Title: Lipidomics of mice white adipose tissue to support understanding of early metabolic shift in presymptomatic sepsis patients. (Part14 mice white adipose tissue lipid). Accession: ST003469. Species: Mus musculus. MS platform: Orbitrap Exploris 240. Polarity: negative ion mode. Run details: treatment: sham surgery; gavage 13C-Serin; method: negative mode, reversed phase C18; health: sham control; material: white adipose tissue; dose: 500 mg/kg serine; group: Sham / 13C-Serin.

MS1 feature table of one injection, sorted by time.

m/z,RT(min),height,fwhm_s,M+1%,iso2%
891.436,8.39,2.4e5,8,-,-
844.477,8.39,2.1e5,11,62,-
944.457,8.40,4.0e5,9,56,21
804.470,8.40,2.1e5,10,-,-
1494.031,8.40,2.0e5,6,103,59
558.466,8.42,1.9e5,8,31,40
786.528,8.43,4.3e5,10,51,26
636.482,8.43,4.2e5,7,42,-
568.495,8.44,5.9e5,7,41,-
803.104,8.44,2.9e5,12,76,60
899.565,8.46,5.9e5,9,53,18
764.328,8.46,2.3e5,8,47,74
836.581,8.46,2.1e5,10,63,-
754.298,8.47,3.5e5,7,44,95
727.108,8.48,4.4e5,10,70,56
817.157,8.49,7.7e5,14,78,68
210.950,8.49,6.9e5,74,-,-
803.197,8.49,2.9e5,31,72,-
838.595,8.50,2.3e5,12,54,-
762.565,8.53,1.2e6,19,48,-
215.868,8.53,5.0e5,64,-,-
225.897,8.53,4.1e5,72,-,-
776.521,8.53,3.6e5,8,58,-
217.866,8.53,3.6e5,64,-,-
229.874,8.53,3.0e5,68,-,-
941.207,8.53,2.1e5,11,-,-
231.918,8.53,2.0e5,65,-,-
840.574,8.54,8.3e5,10,54,-
502.138,8.54,4.3e5,49,-,-
504.135,8.54,2.8e5,52,-,-
257.819,8.54,1.9e5,33,-,-
219.845,8.55,9.6e5,38,-,-
714.311,8.55,7.8e5,7,31,67
221.842,8.55,6.3e5,38,-,-
256.955,8.55,6.1e5,75,-,-
493.242,8.55,4.4e5,130,-,-
878.592,8.55,2.1e5,13,58,-
704.283,8.56,1.1e6,9,40,105
854.592,8.56,5.5e5,13,46,19
701.442,8.56,3.7e5,9,-,-
808.509,8.56,2.7e5,11,53,20
255.822,8.56,2.2e5,34,-,-
953.123,8.58,1.0e6,10,90,82
708.277,8.58,3.7e5,8,41,-
812.543,8.59,5.3e5,11,64,20
816.575,8.60,1.5e6,13,48,14
611.482,8.60,5.6e5,7,-,-
304.914,8.60,5.5e5,38,-,-
705.416,8.60,5.0e5,8,44,12
863.162,8.60,4.2e5,8,80,67
692.515,8.60,2.3e5,6,41,-
836.540,8.60,2.1e5,11,51,-
935.111,8.60,2.0e5,9,83,84
637.515,8.60,2.0e5,7,41,-
288.936,8.60,1.9e5,36,-,-
697.422,8.61,1.1e6,9,49,12
713.341,8.61,1.0e6,9,32,-
773.531,8.61,6.4e5,11,52,22
712.481,8.61,3.7e5,8,60,-
723.370,8.61,3.6e5,9,43,61
591.477,8.63,8.6e5,9,22,-
612.486,8.63,2.0e5,8,31,-
772.528,8.64,1.2e6,11,-,-
715.341,8.64,8.5e5,9,39,33
668.468,8.64,4.2e5,9,47,15
692.485,8.64,3.1e5,9,-,-
633.455,8.64,2.8e5,10,-,-
714.470,8.64,2.2e5,10,37,-
242.943,8.67,2.6e5,35,-,-
755.431,8.67,1.9e5,9,53,-
683.470,8.69,2.3e5,7,21,-
786.565,8.70,8.3e5,23,-,-
754.299,8.70,5.9e5,9,48,107
239.949,8.70,4.3e5,74,-,-
764.327,8.70,3.9e5,8,41,62
758.293,8.70,2.1e5,8,38,-
787.569,8.73,4.3e5,24,-,-
812.582,8.74,8.5e5,11,55,16
937.181,8.75,2.8e5,9,91,78
801.126,8.76,3.0e5,12,74,62
521.082,8.76,2.1e5,11,47,35
744.139,8.78,9.0e5,12,-,-
746.137,8.78,3.4e5,11,46,20
567.088,8.78,3.3e5,9,46,-
834.189,8.78,3.3e5,11,-,-
833.189,8.79,3.9e5,11,-,-
734.512,8.79,3.3e5,9,51,13
782.495,8.80,3.3e5,9,52,18
835.188,8.80,2.8e5,11,-,-
748.527,8.81,1.3e6,15,50,15
879.196,8.81,2.3e5,12,70,69
844.467,8.81,1.9e5,9,60,23
205.840,8.82,4.4e5,63,-,-
229.921,8.82,2.9e5,63,-,-
261.892,8.82,2.5e5,36,-,-
207.837,8.83,4.6e5,47,-,-
891.176,8.83,2.0e5,13,87,-
724.609,8.86,3.0e5,10,48,16
656.262,8.88,2.1e5,21,36,-
792.599,8.88,1.9e5,8,57,-
709.551,8.89,2.3e5,9,43,-
838.596,8.91,3.1e5,13,-,-
654.267,8.91,2.6e5,16,36,-
740.484,8.92,9.3e5,10,42,12
778.560,8.92,6.7e5,11,45,14
802.455,8.92,5.7e5,10,53,20
870.440,8.93,3.1e5,11,44,-
808.470,8.93,2.7e5,10,40,-
764.523,8.94,1.5e6,9,51,19
640.516,8.94,1.9e5,8,-,-
839.599,8.94,1.9e5,12,30,-
708.503,8.95,2.4e5,9,36,-
913.581,8.96,4.3e5,9,59,18
887.565,8.99,1.2e6,9,51,16
702.508,8.99,4.2e5,10,51,22
803.105,8.99,3.5e5,9,75,56
492.109,8.99,3.0e5,44,-,-
1091.124,8.99,2.9e5,12,-,-
494.106,8.99,2.7e5,45,28,-
741.526,9.00,6.7e5,14,32,8
893.154,9.00,6.3e5,10,80,70
1131.133,9.00,2.8e5,9,95,93
650.498,9.00,2.4e5,8,40,-
995.077,9.01,3.1e5,13,-,-
582.510,9.01,2.5e5,9,44,-
1013.088,9.02,4.2e5,10,-,-
740.523,9.03,1.3e6,14,-,-
1014.089,9.03,4.3e5,10,86,59
997.076,9.03,3.2e5,11,57,41
512.166,9.03,2.8e5,67,-,-
996.078,9.04,3.1e5,11,-,-
807.484,9.05,2.2e5,10,-,-
231.932,9.05,1.9e5,38,-,-
920.457,9.06,7.2e5,10,45,17
858.486,9.06,4.8e5,10,49,-
836.494,9.06,2.6e5,9,60,38
203.087,9.06,2.1e5,16,-,-
1050.417,9.06,2.0e5,10,54,-
852.470,9.07,1.4e6,10,48,16
867.435,9.07,3.6e5,9,-,-
884.487,9.07,3.5e5,9,44,-
868.442,9.07,3.4e5,10,57,-
982.428,9.07,3.3e5,10,46,22
421.226,9.07,2.3e5,19,23,-
988.443,9.07,2.1e5,10,-,-
1468.013,9.07,2.0e5,8,90,58
1446.033,9.08,7.4e5,7,84,48
641.511,9.08,4.9e5,8,46,18
780.471,9.08,3.2e5,10,-,-
981.427,9.08,2.1e5,12,-,-
856.494,9.08,2.0e5,9,48,-
692.508,9.09,1.3e6,7,47,13
614.492,9.09,6.5e5,8,45,34
820.478,9.09,3.2e5,11,60,-
806.474,9.09,2.8e5,11,-,-
922.578,9.09,2.0e5,11,45,-
339.200,9.09,2.0e5,74,-,-
981.117,9.11,2.6e5,9,92,70
667.141,9.11,2.4e5,10,-,-
713.409,9.11,2.3e5,8,51,45
1025.161,9.12,1.4e6,10,98,95
907.207,9.12,1.4e6,9,89,77
624.520,9.12,1.0e6,8,44,13
788.581,9.12,3.6e5,12,-,-
461.116,9.12,3.4e5,12,43,28
703.381,9.12,2.4e5,8,50,72
889.196,9.13,3.2e5,8,74,72
752.325,9.13,2.1e5,6,42,40
578.515,9.13,2.0e5,8,49,-
863.162,9.13,2.0e5,9,85,78
775.597,9.14,8.8e5,10,49,16
1071.167,9.14,2.5e5,14,-,-
970.203,9.14,2.1e5,8,78,69
943.186,9.15,2.6e5,9,82,95
1021.200,9.16,2.3e5,12,90,96
740.327,9.17,3.7e5,10,56,-
946.579,9.17,2.4e5,9,54,24
801.126,9.17,2.4e5,9,75,65
953.122,9.18,8.1e5,12,93,85
730.298,9.18,4.6e5,9,39,-
654.267,9.19,3.2e5,12,42,-
1072.168,9.19,2.3e5,14,95,-
731.432,9.19,1.9e5,8,52,-
790.539,9.20,8.6e5,10,54,18
752.522,9.20,6.2e5,8,52,16
786.565,9.20,3.6e5,9,44,-
656.263,9.23,2.9e5,11,34,33
664.296,9.23,2.3e5,10,-,-
816.516,9.24,2.8e5,14,53,-
760.528,9.25,6.6e5,13,54,15
768.532,9.25,3.5e5,11,-,-
766.539,9.25,2.9e5,12,48,-
846.547,9.26,1.1e6,11,47,14
908.517,9.26,5.8e5,10,51,16
976.505,9.26,3.1e5,11,52,22
299.002,9.28,2.8e5,26,-,-
914.534,9.29,2.5e5,11,46,20
836.580,9.30,2.3e5,11,49,-
838.559,9.38,7.6e5,10,54,20
730.299,9.39,8.8e5,7,41,93
659.470,9.40,3.1e5,7,36,-
734.294,9.40,3.1e5,7,43,17
727.458,9.40,2.4e5,6,45,-
740.328,9.41,7.0e5,7,43,63
863.569,9.41,2.9e5,9,53,19
774.567,9.42,6.3e5,8,43,13
816.575,9.42,4.1e5,10,54,14
750.356,9.43,2.5e5,6,45,-
940.549,9.45,5.0e5,7,59,22
1063.489,9.45,2.2e5,7,-,-
924.506,9.45,1.9e5,6,48,33
731.432,9.47,8.9e5,6,45,16
1002.520,9.47,5.9e5,7,55,22
862.533,9.47,3.1e5,6,22,33
1064.491,9.47,2.7e5,7,47,25
1050.151,9.47,2.1e5,34,-,-
794.547,9.48,1.1e6,21,50,-
856.537,9.48,5.3e5,21,47,-
1010.558,9.48,2.2e5,9,-,-
919.558,9.48,2.1e5,20,-,-
877.214,9.49,4.3e5,18,-,-
950.507,9.49,3.3e5,20,51,-
936.538,9.49,3.2e5,20,-,-
797.549,9.49,2.2e5,20,35,-
995.079,9.49,2.1e5,10,-,-
879.214,9.52,3.5e5,10,-,-
878.215,9.52,3.5e5,12,-,-
996.077,9.52,2.1e5,10,83,-
992.164,9.53,6.4e5,12,48,-
991.509,9.53,3.6e5,3,54,-
231.932,9.53,1.9e5,3,-,-
805.501,9.54,2.9e5,10,-,-
809.589,9.54,1.9e5,12,-,-
202.079,9.55,1.4e6,14,12,-
804.448,9.55,3.5e5,13,-,-
745.558,9.55,2.2e5,9,-,-
991.166,9.56,6.2e5,12,-,-
203.087,9.56,5.5e5,12,-,-
700.519,9.56,3.2e5,14,-,-
741.526,9.56,2.6e5,9,36,-
821.155,9.58,1.3e6,12,47,-
201.148,9.58,2.6e5,13,-,-
1101.253,9.58,2.2e5,9,88,85
866.160,9.58,2.0e5,8,57,-
746.119,9.58,2.0e5,5,58,-
740.523,9.60,5.4e5,10,-,-
863.163,9.60,4.9e5,10,87,67
953.123,9.60,3.4e5,13,76,71
371.066,9.60,2.6e5,22,23,-
745.117,9.60,2.1e5,10,-,-
744.553,9.61,3.9e5,6,-,-
990.166,9.63,8.4e5,13,-,-
875.144,9.63,5.2e5,10,-,-
890.198,9.63,5.0e5,10,90,-
297.047,9.63,3.8e5,36,-,-
918.554,9.63,2.9e5,20,-,-
921.150,9.64,8.0e5,9,87,85
874.569,9.64,6.2e5,19,-,-
889.197,9.64,5.4e5,10,-,-
877.146,9.64,4.8e5,9,53,23
876.146,9.64,4.7e5,9,-,-
961.211,9.64,4.3e5,14,70,68
796.547,9.65,5.0e5,19,-,-
935.536,9.67,9.5e5,20,-,-
801.128,9.67,6.9e5,9,73,-
736.528,9.67,5.4e5,10,-,-
995.503,9.67,5.4e5,19,51,-
1009.555,9.67,4.0e5,19,-,-
980.136,9.67,3.8e5,7,71,87
888.536,9.67,3.8e5,21,65,34
207.976,9.67,3.0e5,36,-,-
892.186,9.67,3.0e5,12,-,-
1064.491,9.67,2.8e5,9,62,-
1002.520,9.68,6.0e5,11,58,16
981.225,9.68,5.9e5,10,91,-
595.099,9.68,4.1e5,10,57,45
862.533,9.68,2.9e5,10,38,47
821.565,9.69,4.8e5,24,54,19
1063.489,9.69,2.2e5,10,-,-
750.542,9.69,2.0e5,12,51,-
600.522,9.70,1.4e6,10,44,11
940.550,9.70,5.0e5,10,47,-
554.515,9.70,3.1e5,9,46,-
760.528,9.70,2.7e5,8,45,-
737.532,9.72,2.5e5,10,35,-
249.978,9.73,1.3e6,3,-,-
235.926,9.73,1.2e6,3,-,-
221.025,9.73,7.5e5,55,-,-
352.853,9.73,5.3e5,3,-,-
239.949,9.73,5.3e5,46,-,-
225.897,9.73,4.7e5,9,-,-
682.430,9.73,4.7e5,10,-,-
668.508,9.73,4.1e5,9,35,-
699.438,9.73,3.2e5,7,-,-
205.988,9.73,2.9e5,3,-,-
952.509,9.73,2.4e5,20,-,-
1051.150,9.73,2.3e5,18,-,-
522.195,9.73,2.3e5,5,-,-
239.903,9.73,2.1e5,49,-,-
231.932,9.73,2.1e5,24,-,-
689.408,9.73,1.9e5,7,40,39
617.511,9.73,1.8e5,7,-,-
590.491,9.75,3.3e5,7,36,39
681.427,9.77,9.5e5,10,-,-
748.528,9.77,3.0e5,12,-,-
671.398,9.78,1.0e6,9,-,-
572.481,9.79,1.5e6,9,41,31
766.539,9.79,1.1e6,10,53,18
661.369,9.79,4.0e5,7,50,70
599.500,9.80,8.9e5,9,-,-
673.396,9.80,4.1e5,9,41,11
652.473,9.80,3.8e5,9,41,11
724.528,9.81,9.2e5,11,44,12
672.401,9.81,4.9e5,9,-,-
1013.088,9.81,4.6e5,9,91,103
743.139,9.81,4.0e5,15,67,53
995.075,9.81,2.8e5,16,-,-
997.077,9.81,2.3e5,14,-,-
593.122,9.82,4.1e5,13,54,39
461.116,9.83,4.3e5,24,46,-
507.121,9.85,2.2e5,13,-,-
922.578,9.87,6.5e5,12,56,18
899.581,9.87,5.7e5,16,34,-
858.526,9.88,4.8e5,11,56,22
984.549,9.88,4.0e5,11,58,-
844.562,9.88,2.3e5,11,-,-
686.513,9.89,3.8e5,13,42,11
920.496,9.89,2.6e5,11,-,-
882.553,9.89,2.0e5,15,47,-
960.549,9.90,6.2e5,16,53,19
966.564,9.90,3.1e5,16,-,-
996.075,9.90,3.0e5,16,-,-
898.578,9.91,1.1e6,16,-,-
992.073,9.91,3.4e5,9,88,75
820.562,9.92,3.9e5,16,-,-
256.955,9.93,5.8e5,49,-,-
1028.536,9.93,2.8e5,17,-,-
963.119,9.93,2.2e5,9,74,64
982.043,9.93,2.0e5,9,74,93
1071.167,9.97,1.1e6,9,97,89
880.606,9.97,5.6e5,12,55,-
954.122,9.97,2.6e5,13,-,-
1025.161,9.98,9.3e5,11,95,91
718.298,9.98,2.2e5,7,40,76
660.497,9.98,2.2e5,10,51,-
271.921,9.98,1.9e5,40,-,-
736.528,9.99,1.0e6,14,49,16
612.520,9.99,1.9e5,9,40,-
210.950,10.01,6.9e5,49,-,-
690.508,10.01,2.1e5,10,45,26
229.921,10.03,3.1e5,34,-,-
215.868,10.04,5.2e5,33,-,-
698.513,10.06,1.2e6,11,43,13
221.842,10.08,5.7e5,33,-,-
793.554,10.08,3.8e5,22,-,-
205.840,10.10,4.8e5,33,-,-
219.845,10.13,8.5e5,32,-,-
983.205,10.14,4.6e5,13,91,80
207.837,10.14,4.6e5,33,-,-
231.918,10.14,2.0e5,33,-,-
1021.183,10.16,2.5e5,11,70,54
816.515,10.17,2.5e5,11,56,-
555.384,10.18,2.0e5,9,40,-
595.100,10.19,4.1e5,11,57,39
1073.094,10.20,2.9e5,9,-,-
261.892,10.20,2.5e5,33,-,-
1031.190,10.21,1.9e5,7,-,-
766.539,10.22,4.7e5,11,53,20
1037.117,10.22,3.4e5,10,-,-
1001.172,10.22,2.5e5,11,-,-
725.532,10.23,4.8e5,24,-,-
1007.165,10.23,4.3e5,8,73,66
1079.188,10.23,3.7e5,10,87,93
1003.170,10.23,3.5e5,9,65,46
299.002,10.23,2.9e5,49,-,-
838.596,10.24,6.3e5,11,58,22
1102.087,10.24,3.5e5,8,63,45
1074.092,10.24,3.2e5,9,72,53
806.104,10.24,3.1e5,11,49,-
1002.173,10.24,2.9e5,9,-,-
1028.536,10.24,2.1e5,12,51,-
804.106,10.25,7.6e5,11,-,-
1036.117,10.25,3.6e5,9,-,-
1038.116,10.25,3.4e5,8,66,52
1030.190,10.25,3.3e5,6,-,-
792.574,10.25,3.3e5,9,-,-
1072.094,10.25,3.1e5,9,-,-
1101.089,10.25,3.0e5,8,-,-
1100.088,10.25,2.7e5,9,-,-
1012.202,10.25,2.6e5,24,-,-
820.562,10.25,2.0e5,11,-,-
724.528,10.27,1.1e6,25,-,-
898.578,10.27,6.1e5,12,55,16
960.549,10.28,3.4e5,12,51,18
971.190,10.28,3.1e5,11,-,-
921.150,10.28,2.1e5,9,81,68
862.452,10.33,2.2e5,12,-,-
853.501,10.33,1.9e5,12,-,-
976.439,10.34,2.4e5,12,54,-
504.135,10.34,2.4e5,32,30,23
